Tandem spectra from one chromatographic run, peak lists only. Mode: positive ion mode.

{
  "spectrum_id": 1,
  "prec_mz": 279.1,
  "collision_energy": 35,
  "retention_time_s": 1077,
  "Mz": [163.0, 180.0, 262.2, 263.2],
  "rel_int": [4, 6, 100, 8]
}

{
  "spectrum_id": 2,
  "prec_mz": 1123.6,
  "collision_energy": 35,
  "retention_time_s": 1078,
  "Mz": [863.4, 898.6, 994.6, 995.6, 1037.6, 1038.7, 1065.6, 1066.6, 1067.6, 1095.6, 1096.7, 1105.7, 1106.7, 1107.7],
  "rel_int": [2, 2, 7, 5, 4, 3, 100, 60, 17, 3, 2, 24, 15, 4]
}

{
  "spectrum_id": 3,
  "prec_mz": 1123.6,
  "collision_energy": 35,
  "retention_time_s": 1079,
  "Mz": [863.5, 994.6, 995.5, 1037.7, 1065.6, 1066.7, 1067.7, 1095.7, 1096.7, 1105.6, 1106.7, 1107.8],
  "rel_int": [3, 6, 4, 3, 100, 60, 18, 3, 3, 21, 15, 4]
}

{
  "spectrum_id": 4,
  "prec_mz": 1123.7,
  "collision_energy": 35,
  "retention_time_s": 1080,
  "Mz": [863.4, 994.7, 995.7, 1037.7, 1038.6, 1065.6, 1066.7, 1067.6, 1095.7, 1096.6, 1105.6, 1106.7, 1107.7],
  "rel_int": [2, 6, 5, 3, 3, 100, 61, 19, 4, 2, 26, 15, 4]
}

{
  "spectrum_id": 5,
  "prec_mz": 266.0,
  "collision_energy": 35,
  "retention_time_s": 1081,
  "Mz": [249.0],
  "rel_int": [100]
}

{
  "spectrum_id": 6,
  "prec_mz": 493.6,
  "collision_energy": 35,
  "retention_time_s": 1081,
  "Mz": [229.1, 314.3, 342.3, 356.0, 364.9, 406.3, 411.5, 427.7, 436.7, 461.7, 463.3, 464.3, 468.0, 470.6, 472.4, 475.8, 476.9, 480.1, 480.8, 481.8, 483.3, 484.7],
  "rel_int": [51, 11, 10, 13, 23, 26, 8, 43, 9, 14, 32, 17, 8, 12, 11, 29, 21, 41, 100, 39, 77, 83]
}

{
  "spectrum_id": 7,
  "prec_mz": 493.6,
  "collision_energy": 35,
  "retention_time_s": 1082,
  "Mz": [229.1, 346.9, 364.7, 406.1, 427.8, 443.1, 459.6, 463.0, 463.7, 468.0, 468.9, 473.0, 474.2, 475.3, 476.1, 477.6, 478.5, 480.5, 481.2, 482.0, 483.3, 484.9],
  "rel_int": [85, 11, 21, 48, 32, 32, 35, 40, 18, 21, 12, 38, 10, 11, 10, 28, 11, 52, 28, 49, 74, 100]
}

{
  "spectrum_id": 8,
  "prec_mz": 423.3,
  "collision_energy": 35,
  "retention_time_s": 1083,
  "Mz": [229.1, 230.1, 290.2, 305.0, 306.0, 314.2, 343.2, 364.9, 392.1, 394.2, 398.0, 398.7, 399.4, 403.4, 404.5, 409.8, 410.6, 412.4, 414.1, 414.8, 415.9, 418.9],
  "rel_int": [38, 12, 4, 8, 6, 4, 4, 6, 6, 6, 6, 5, 8, 6, 17, 5, 7, 100, 69, 14, 43, 6]
}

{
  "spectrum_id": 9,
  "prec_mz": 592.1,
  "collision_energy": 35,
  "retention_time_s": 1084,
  "Mz": [229.2, 364.6, 463.0, 545.1, 549.1, 551.2, 553.7, 561.1, 562.4, 565.7, 569.2, 570.2, 572.9, 574.3, 575.7, 576.4, 578.0, 578.9, 579.9, 581.4, 582.2, 583.2],
  "rel_int": [23, 6, 4, 6, 49, 5, 34, 10, 9, 8, 22, 14, 9, 100, 11, 11, 6, 36, 8, 48, 10, 7]
}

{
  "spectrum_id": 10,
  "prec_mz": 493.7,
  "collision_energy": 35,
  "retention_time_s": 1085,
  "Mz": [229.2, 364.4, 373.5, 406.2, 428.0, 443.4, 459.3, 460.0, 463.0, 463.7, 468.2, 469.1, 473.3, 474.6, 476.4, 477.5, 478.4, 480.5, 481.4, 483.1, 483.9, 484.8],
  "rel_int": [77, 26, 13, 52, 42, 29, 31, 15, 37, 42, 34, 17, 19, 32, 21, 33, 14, 63, 28, 49, 55, 100]
}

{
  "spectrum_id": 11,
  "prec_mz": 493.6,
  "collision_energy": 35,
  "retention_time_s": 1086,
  "Mz": [229.2, 305.2, 364.6, 400.5, 406.2, 423.3, 427.7, 443.1, 459.9, 463.3, 468.0, 469.4, 473.3, 476.1, 477.6, 478.5, 480.5, 481.2, 482.0, 483.3, 484.2, 484.9],
  "rel_int": [56, 13, 26, 19, 51, 12, 19, 20, 20, 49, 11, 12, 28, 32, 26, 18, 50, 37, 15, 100, 31, 46]
}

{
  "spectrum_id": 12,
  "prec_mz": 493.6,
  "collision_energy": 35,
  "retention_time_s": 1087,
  "Mz": [229.2, 314.1, 364.5, 406.1, 423.2, 427.8, 442.9, 459.5, 463.0, 463.9, 466.9, 468.4, 469.2, 471.4, 473.2, 474.4, 476.5, 480.5, 481.6, 483.3, 484.2, 484.9],
  "rel_int": [70, 16, 31, 40, 19, 28, 20, 24, 36, 22, 15, 20, 15, 15, 32, 16, 22, 69, 62, 46, 26, 100]
}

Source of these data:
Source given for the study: Lotus japonicus
MS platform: LTQ-FT (Thermo Fisher Scientific)
Sample: organism: Lotus japonicus; tissue: leaf; ecotype: B-129
Data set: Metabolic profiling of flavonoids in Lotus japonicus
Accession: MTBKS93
